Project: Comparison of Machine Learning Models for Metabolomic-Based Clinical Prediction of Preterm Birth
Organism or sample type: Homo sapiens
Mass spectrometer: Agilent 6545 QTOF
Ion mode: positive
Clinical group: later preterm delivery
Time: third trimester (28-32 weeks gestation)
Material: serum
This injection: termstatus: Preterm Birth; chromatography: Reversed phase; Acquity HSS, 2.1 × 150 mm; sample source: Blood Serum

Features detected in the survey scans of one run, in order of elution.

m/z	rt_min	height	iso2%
233.191	9.79	4.4e2	-
307.166	9.79	1.5e3	-
327.213	9.79	7.6e2	-
325.176	9.79	6.0e2	-
414.785	9.79	5.4e2	-
149.023	9.79	4.7e2	-
411.270	9.80	1.4e3	-
314.341	9.80	5.8e2	-
553.871	9.80	5.6e2	-
250.178	9.80	3.8e2	-
454.291	9.81	8.8e2	-
352.198	9.82	7.8e2	-
535.339	9.82	4.7e2	-
347.161	9.82	1.1e3	-
557.351	9.82	3.6e2	-
437.192	9.83	7.5e2	-
471.288	9.83	3.9e2	-
78.999	9.83	3.9e2	-
279.194	9.84	2.1e3	-
534.838	9.84	1.3e3	-
391.163	9.84	6.0e2	-
295.189	9.84	4.5e2	-
70.494	9.84	3.7e2	-
202.591	9.84	7.2e2	-
531.858	9.84	6.8e2	-
673.924	9.84	3.5e2	-
325.196	9.85	4.1e2	-
395.250	9.85	2.3e3	-
767.511	9.85	1.5e3	-
737.500	9.87	1.4e3	-
263.197	9.87	9.1e2	-
673.422	9.88	4.3e2	-
160.956	9.88	4.0e2	-
738.503	9.88	4.7e2	-
339.213	9.89	8.3e2	-
510.347	9.90	4.6e2	-
509.845	9.92	8.2e2	-
373.236	9.92	7.9e2	-
718.529	9.93	3.6e2	-
339.192	9.94	4.6e2	-
501.332	9.94	4.3e2	-
489.338	9.94	1.7e3	-
317.208	9.94	5.6e2	-
315.194	9.95	1.3e3	-
421.745	9.95	7.1e2	-
229.159	9.95	3.6e2	-
218.106	9.95	1.3e3	-
350.167	9.95	9.1e2	-
177.080	9.95	7.0e2	-
435.135	9.95	7.0e2	-
334.135	9.95	5.7e2	-
337.176	9.95	3.9e2	-
381.223	9.95	3.8e2	-
400.124	9.96	1.6e3	28
197.593	9.96	1.2e3	-
203.107	9.96	9.8e2	-
368.218	9.96	9.3e2	-
724.488	9.96	8.3e2	-
236.095	9.96	6.8e2	-
651.409	9.96	6.7e2	-
640.335	9.96	4.7e2	-
184.003	9.96	4.0e2	-
257.153	9.96	3.8e2	-
641.287	9.96	3.7e2	-
417.114	9.96	3.7e2	-
133.930	9.96	3.7e2	-
156.567	9.96	3.6e2	-
245.081	9.96	3.5e2	-
349.168	9.97	1.9e3	-
670.314	9.97	1.7e3	-
332.137	9.97	1.4e3	-
410.147	9.97	9.8e2	-
215.608	9.97	8.7e2	-
408.121	9.97	7.5e2	-
221.116	9.97	5.7e2	-
482.754	9.97	5.5e2	-
321.239	9.97	4.8e2	-
235.132	9.97	4.7e2	-
310.668	9.97	4.4e2	-
333.201	9.97	3.8e2	-
640.387	9.97	3.7e2	-
101.949	9.97	1.5e3	-
165.075	9.97	9.0e2	-
165.054	9.97	8.8e2	-
546.353	9.97	8.5e2	-
237.111	9.97	5.9e2	-
345.165	9.97	5.3e2	-
253.143	9.97	5.1e2	-
452.124	9.97	4.6e2	-
139.987	9.97	4.0e2	-
568.335	9.97	3.5e2	-
449.147	9.98	1.7e3	-
209.117	9.98	8.3e2	-
297.239	9.98	6.0e2	-
359.218	9.98	4.2e2	-
202.591	9.98	3.7e2	-
57.069	9.98	3.7e2	-
206.603	9.98	9.0e2	-
639.385	9.98	7.2e2	-
415.169	9.98	3.6e2	-
